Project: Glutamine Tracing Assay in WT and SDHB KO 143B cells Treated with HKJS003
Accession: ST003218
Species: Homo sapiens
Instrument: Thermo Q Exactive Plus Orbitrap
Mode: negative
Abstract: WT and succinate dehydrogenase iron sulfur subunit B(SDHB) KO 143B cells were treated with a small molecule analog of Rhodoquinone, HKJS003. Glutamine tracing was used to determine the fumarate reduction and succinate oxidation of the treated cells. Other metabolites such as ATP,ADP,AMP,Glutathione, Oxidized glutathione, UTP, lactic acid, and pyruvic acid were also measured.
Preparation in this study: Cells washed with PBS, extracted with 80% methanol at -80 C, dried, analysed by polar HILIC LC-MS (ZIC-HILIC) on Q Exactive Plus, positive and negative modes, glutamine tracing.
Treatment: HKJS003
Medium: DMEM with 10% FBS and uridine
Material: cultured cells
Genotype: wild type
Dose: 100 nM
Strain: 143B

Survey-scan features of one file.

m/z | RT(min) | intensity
187.097 | 8.35 | 9.6e4
507.151 | 8.35 | 9.3e4
153.091 | 8.35 | 8.7e4
309.110 | 8.35 | 6.4e4
568.156 | 8.35 | 5.2e4
232.059 | 8.37 | 1.7e5
131.090 | 8.37 | 1.5e5
234.066 | 8.37 | 1.3e5
304.106 | 8.37 | 8.6e4
297.973 | 8.37 | 8.5e4
236.073 | 8.37 | 5.9e4
303.103 | 8.37 | 5.4e4
131.045 | 8.39 | 4.3e5
135.052 | 8.39 | 2.6e5
480.203 | 8.39 | 1.8e5
136.056 | 8.39 | 1.3e5
186.052 | 8.39 | 1.1e5
227.992 | 8.39 | 8.1e4
318.088 | 8.39 | 7.8e4
105.050 | 8.39 | 7.7e4
283.075 | 8.39 | 6.4e4
341.067 | 8.39 | 5.9e4
466.124 | 8.40 | 2.5e5
149.076 | 8.42 | 3.9e5
176.059 | 8.42 | 2.9e5
129.031 | 8.42 | 2.5e5
502.198 | 8.42 | 1.6e5
343.109 | 8.42 | 1.3e5
474.132 | 8.42 | 1.3e5
494.190 | 8.42 | 1.2e5
326.131 | 8.42 | 1.0e5
126.055 | 8.42 | 9.6e4
236.079 | 8.42 | 8.7e4
340.070 | 8.42 | 6.5e4
313.071 | 8.42 | 6.0e4
655.265 | 8.42 | 5.9e4
170.045 | 8.44 | 4.1e5
212.094 | 8.44 | 2.4e5
265.083 | 8.44 | 2.3e5
200.057 | 8.44 | 2.3e5
326.038 | 8.44 | 1.6e5
158.071 | 8.44 | 1.6e5
172.051 | 8.44 | 1.6e5
162.030 | 8.44 | 1.3e5
218.104 | 8.44 | 1.1e5
115.029 | 8.44 | 1.0e5
368.135 | 8.44 | 1.0e5
341.109 | 8.44 | 9.6e4
237.050 | 8.44 | 9.0e4
117.045 | 8.44 | 8.4e4
112.998 | 8.44 | 8.1e4
221.104 | 8.44 | 5.6e4
329.125 | 8.44 | 5.6e4
363.119 | 8.44 | 5.5e4
349.117 | 8.45 | 5.5e4
134.071 | 8.46 | 4.5e5
216.089 | 8.46 | 4.4e5
214.073 | 8.46 | 4.4e5
160.062 | 8.46 | 4.4e5
113.035 | 8.46 | 4.3e5
135.030 | 8.46 | 4.3e5
97.039 | 8.46 | 4.2e5
120.019 | 8.46 | 4.1e5
76.003 | 8.46 | 4.1e5
201.078 | 8.46 | 4.0e5
158.046 | 8.46 | 3.9e5
108.056 | 8.46 | 3.9e5
166.061 | 8.46 | 3.8e5
147.030 | 8.46 | 3.6e5
178.061 | 8.46 | 3.6e5
135.055 | 8.46 | 3.6e5
210.078 | 8.46 | 3.5e5
213.089 | 8.46 | 3.5e5
185.082 | 8.46 | 3.5e5
140.045 | 8.46 | 3.5e5
100.039 | 8.46 | 3.4e5
174.078 | 8.46 | 3.4e5
96.055 | 8.46 | 3.3e5
200.094 | 8.46 | 3.3e5
111.055 | 8.46 | 3.3e5
139.050 | 8.46 | 3.2e5
94.029 | 8.46 | 3.2e5
104.024 | 8.46 | 3.1e5
159.030 | 8.46 | 3.1e5
225.089 | 8.46 | 3.1e5
204.089 | 8.46 | 3.1e5
205.073 | 8.46 | 3.0e5
228.089 | 8.46 | 3.0e5
174.067 | 8.46 | 3.0e5
183.067 | 8.46 | 2.9e5
164.082 | 8.46 | 2.9e5
98.035 | 8.46 | 2.8e5
162.078 | 8.46 | 2.8e5
158.035 | 8.46 | 2.7e5
137.046 | 8.46 | 2.6e5
84.019 | 8.46 | 2.6e5
119.060 | 8.46 | 2.5e5
203.093 | 8.46 | 2.5e5
211.073 | 8.46 | 2.4e5
196.062 | 8.46 | 2.4e5
165.077 | 8.46 | 2.4e5
135.019 | 8.46 | 2.3e5
191.093 | 8.46 | 2.3e5
97.003 | 8.46 | 2.2e5
243.100 | 8.46 | 2.2e5
177.041 | 8.46 | 2.2e5
199.073 | 8.46 | 2.2e5
123.030 | 8.46 | 2.1e5
199.062 | 8.46 | 2.0e5
165.041 | 8.46 | 2.0e5
155.035 | 8.46 | 2.0e5
169.051 | 8.46 | 2.0e5
230.105 | 8.46 | 1.9e5
239.105 | 8.46 | 1.9e5
153.030 | 8.46 | 1.9e5
116.034 | 8.46 | 1.9e5
176.082 | 8.46 | 1.7e5
188.093 | 8.46 | 1.7e5
141.030 | 8.46 | 1.7e5
203.057 | 8.46 | 1.6e5
213.078 | 8.46 | 1.5e5
187.073 | 8.46 | 1.5e5
126.019 | 8.46 | 1.4e5
220.084 | 8.46 | 1.4e5
135.038 | 8.46 | 1.4e5
230.068 | 8.46 | 1.4e5
126.030 | 8.46 | 1.4e5
207.088 | 8.46 | 1.4e5
115.050 | 8.46 | 1.4e5
258.100 | 8.46 | 1.3e5
141.066 | 8.46 | 1.2e5
155.045 | 8.46 | 1.2e5
296.942 | 8.46 | 1.1e5
103.039 | 8.46 | 1.1e5
246.100 | 8.46 | 1.1e5
227.068 | 8.46 | 1.0e5
167.057 | 8.46 | 9.5e4
271.095 | 8.46 | 8.6e4
264.101 | 8.46 | 8.5e4
256.096 | 8.46 | 8.2e4
260.115 | 8.46 | 8.1e4
266.090 | 8.46 | 8.0e4
268.096 | 8.46 | 8.0e4
101.034 | 8.46 | 7.7e4
231.089 | 8.46 | 7.7e4
327.123 | 8.46 | 7.5e4
229.073 | 8.46 | 7.4e4
242.068 | 8.46 | 7.2e4
238.084 | 8.46 | 6.8e4
226.110 | 8.46 | 6.6e4
221.068 | 8.46 | 6.6e4
235.083 | 8.46 | 6.4e4
437.105 | 8.47 | 1.4e5
146.045 | 8.49 | 4.5e5
431.092 | 8.49 | 1.7e5
264.083 | 8.49 | 1.6e5
100.984 | 8.49 | 1.5e5
262.070 | 8.49 | 1.4e5
172.957 | 8.49 | 9.8e4
432.089 | 8.49 | 5.6e4
321.131 | 8.49 | 6.5e4
328.059 | 8.51 | 3.3e5
264.077 | 8.51 | 1.1e5
74.992 | 8.51 | 1.0e5
187.097 | 8.51 | 9.2e4
349.049 | 8.51 | 6.1e4
266.083 | 8.51 | 5.9e4
267.087 | 8.51 | 5.8e4
326.125 | 8.52 | 5.3e4
243.062 | 8.54 | 1.1e5
159.102 | 8.54 | 6.3e4
94.992 | 8.54 | 6.1e4
155.070 | 8.54 | 5.7e4
97.110 | 8.54 | 5.4e4
646.175 | 8.54 | 1.9e5
635.144 | 8.54 | 7.9e4
151.055 | 8.56 | 3.5e5
129.031 | 8.56 | 3.3e5
640.161 | 8.56 | 2.4e5
645.178 | 8.56 | 1.7e5
194.905 | 8.56 | 1.1e5
295.094 | 8.56 | 5.7e4
343.083 | 8.56 | 7.7e4
662.144 | 8.56 | 6.3e4
604.238 | 8.56 | 5.4e4
334.072 | 8.58 | 2.5e5
619.175 | 8.58 | 2.4e5
623.195 | 8.58 | 2.0e5
96.976 | 8.58 | 1.7e5
638.284 | 8.58 | 1.5e5
89.013 | 8.58 | 1.3e5
259.095 | 8.58 | 1.1e5
411.019 | 8.58 | 9.0e4
140.071 | 8.58 | 6.7e4
110.975 | 8.58 | 6.1e4
618.178 | 8.59 | 2.7e5
309.079 | 8.59 | 2.3e5
618.253 | 8.59 | 1.9e5
632.269 | 8.59 | 1.5e5
646.284 | 8.59 | 8.8e4
294.080 | 8.59 | 7.2e4
614.159 | 8.59 | 7.2e4
610.252 | 8.59 | 6.8e4
636.142 | 8.59 | 6.3e4
338.067 | 8.59 | 5.9e4
623.270 | 8.61 | 2.4e5
309.070 | 8.61 | 2.3e5
624.192 | 8.61 | 2.1e5
286.060 | 8.61 | 1.8e5
117.019 | 8.61 | 1.7e5
155.541 | 8.61 | 1.6e5
143.045 | 8.61 | 1.4e5
293.083 | 8.61 | 1.4e5
148.062 | 8.61 | 1.3e5
170.996 | 8.61 | 1.2e5
225.099 | 8.61 | 1.1e5
94.040 | 8.61 | 9.9e4
613.161 | 8.61 | 9.7e4
652.300 | 8.61 | 9.1e4
77.773 | 8.61 | 7.8e4
344.032 | 8.61 | 6.1e4
272.089 | 8.61 | 3.9e5
637.286 | 8.61 | 2.0e5
651.301 | 8.61 | 1.2e5
609.254 | 8.61 | 9.7e4
639.284 | 8.61 | 6.3e4
278.103 | 8.63 | 2.9e5
624.268 | 8.63 | 1.9e5
155.042 | 8.63 | 1.7e5
273.086 | 8.63 | 1.2e5
288.066 | 8.63 | 1.2e5
152.534 | 8.63 | 1.1e5
647.173 | 8.63 | 1.1e5
113.060 | 8.63 | 9.4e4
145.086 | 8.63 | 8.4e4
266.116 | 8.63 | 6.2e4
213.149 | 8.63 | 6.1e4
276.102 | 8.63 | 5.3e4
641.158 | 8.64 | 2.1e5
311.108 | 8.64 | 1.6e5
306.092 | 8.64 | 1.0e5
311.118 | 8.64 | 9.5e4
633.269 | 8.64 | 6.9e4
663.140 | 8.64 | 5.4e4
72.008 | 8.65 | 1.9e5
160.007 | 8.65 | 1.0e5
526.150 | 8.68 | 2.1e5
329.055 | 8.68 | 1.4e5
97.110 | 8.68 | 1.2e5
307.115 | 8.68 | 7.4e4
368.011 | 8.68 | 7.1e4
282.111 | 8.68 | 6.3e4
96.984 | 8.68 | 6.2e4
227.093 | 8.68 | 6.1e4
250.145 | 8.68 | 6.0e4
226.988 | 8.68 | 5.4e4
227.105 | 8.68 | 8.3e4
326.099 | 8.68 | 5.8e4
548.132 | 8.68 | 5.2e4
75.020 | 8.70 | 2.2e5
527.147 | 8.70 | 1.4e5
168.027 | 8.70 | 1.4e5
187.983 | 8.70 | 1.2e5
278.116 | 8.70 | 8.2e4
238.073 | 8.70 | 5.7e4
251.096 | 8.70 | 5.5e4
521.133 | 8.71 | 1.6e5
348.094 | 8.71 | 6.3e4
325.102 | 8.71 | 5.9e4
173.044 | 8.73 | 4.4e5
105.031 | 8.73 | 3.8e5
131.047 | 8.73 | 3.4e5
320.098 | 8.73 | 2.5e5
156.029 | 8.73 | 2.5e5
131.038 | 8.73 | 1.6e5
250.988 | 8.73 | 1.5e5
169.086 | 8.73 | 1.3e5
110.984 | 8.73 | 1.2e5
191.042 | 8.73 | 1.0e5
135.011 | 8.73 | 8.7e4
323.108 | 8.73 | 8.7e4
322.092 | 8.73 | 7.9e4
361.048 | 8.73 | 7.5e4
241.181 | 8.73 | 7.0e4
359.052 | 8.73 | 6.6e4
321.095 | 8.73 | 2.2e5
327.109 | 8.73 | 1.5e5
324.104 | 8.73 | 5.3e4
136.042 | 8.75 | 3.4e5
104.062 | 8.75 | 3.2e5
103.058 | 8.75 | 2.0e5
117.029 | 8.75 | 1.4e5
136.064 | 8.75 | 1.0e5
253.084 | 8.75 | 9.6e4
97.028 | 8.75 | 8.8e4
360.050 | 8.75 | 8.4e4
468.130 | 8.75 | 8.0e4
225.990 | 8.75 | 7.4e4
388.101 | 8.75 | 7.3e4
281.116 | 8.75 | 6.8e4
349.091 | 8.75 | 5.6e4
242.221 | 8.75 | 5.6e4
309.132 | 8.75 | 5.2e4
135.067 | 8.77 | 2.9e5
164.071 | 8.77 | 2.2e5
200.094 | 8.77 | 1.8e5
151.051 | 8.77 | 1.5e5
329.112 | 8.77 | 1.4e5
205.073 | 8.77 | 1.3e5
162.030 | 8.77 | 1.0e5
71.013 | 8.77 | 9.6e4
251.985 | 8.77 | 9.1e4
118.032 | 8.77 | 7.9e4
252.089 | 8.77 | 5.8e4
231.088 | 8.77 | 5.5e4
332.123 | 8.77 | 5.3e4
152.054 | 8.80 | 3.8e5
335.126 | 8.80 | 3.0e5
126.055 | 8.80 | 1.0e5
118.004 | 8.80 | 5.5e4
397.115 | 8.80 | 8.4e4
152.065 | 8.82 | 3.5e5
190.073 | 8.82 | 2.7e5
164.046 | 8.82 | 2.3e5
213.078 | 8.82 | 1.3e5
170.046 | 8.82 | 1.2e5
165.040 | 8.82 | 1.1e5
155.035 | 8.82 | 1.1e5
330.109 | 8.82 | 1.1e5
224.094 | 8.82 | 9.7e4
218.068 | 8.82 | 9.1e4
352.997 | 8.82 | 9.0e4
267.100 | 8.82 | 8.0e4
147.055 | 8.82 | 6.6e4
670.263 | 8.82 | 6.1e4
246.100 | 8.82 | 5.7e4
226.084 | 8.82 | 5.7e4
357.108 | 8.82 | 5.6e4
221.067 | 8.82 | 5.4e4
238.084 | 8.82 | 5.3e4
177.077 | 8.84 | 3.2e5
343.092 | 8.84 | 2.0e5
154.027 | 8.84 | 1.8e5
174.066 | 8.84 | 1.7e5
159.030 | 8.84 | 1.3e5
200.057 | 8.84 | 1.1e5
203.057 | 8.84 | 9.4e4
103.998 | 8.84 | 9.1e4
226.048 | 8.84 | 8.9e4
176.057 | 8.84 | 8.5e4
99.044 | 8.84 | 7.8e4
243.075 | 8.84 | 6.7e4
271.228 | 8.84 | 6.1e4
235.074 | 8.84 | 5.2e4
356.111 | 8.85 | 5.5e4
174.088 | 8.87 | 1.9e5
218.035 | 8.87 | 1.7e5
164.082 | 8.87 | 1.0e5
218.104 | 8.87 | 9.7e4
145.086 | 8.87 | 9.2e4
87.019 | 8.87 | 5.4e4
90.046 | 8.89 | 3.7e5
94.003 | 8.89 | 3.4e5
76.003 | 8.89 | 2.3e5
139.050 | 8.89 | 2.2e5
134.071 | 8.89 | 2.2e5
117.020 | 8.89 | 2.0e5
300.049 | 8.89 | 1.8e5
98.035 | 8.89 | 1.4e5
204.089 | 8.89 | 1.0e5
365.125 | 8.89 | 9.5e4
217.083 | 8.89 | 9.2e4
195.033 | 8.89 | 9.0e4
172.051 | 8.89 | 8.6e4
242.080 | 8.89 | 7.5e4
158.054 | 8.89 | 7.4e4
98.973 | 8.89 | 7.1e4
189.041 | 8.89 | 6.7e4
111.044 | 8.89 | 6.6e4
301.046 | 8.89 | 5.9e4
227.068 | 8.89 | 5.7e4
92.046 | 8.91 | 4.4e5
115.003 | 8.91 | 2.7e5
91.043 | 8.91 | 2.2e5
548.192 | 8.91 | 2.2e5
118.013 | 8.91 | 1.7e5
427.125 | 8.91 | 1.7e5
119.016 | 8.91 | 1.5e5
411.131 | 8.91 | 8.4e4
731.258 | 8.91 | 5.6e4
94.992 | 8.91 | 5.6e4
191.019 | 8.94 | 1.8e5
449.108 | 8.94 | 6.4e4
272.054 | 8.94 | 5.6e4
195.051 | 8.96 | 7.8e4
354.073 | 8.96 | 6.0e4
306.052 | 8.96 | 5.4e4
143.915 | 8.99 | 7.1e4
151.039 | 8.99 | 5.8e4
112.039 | 9.01 | 3.4e5
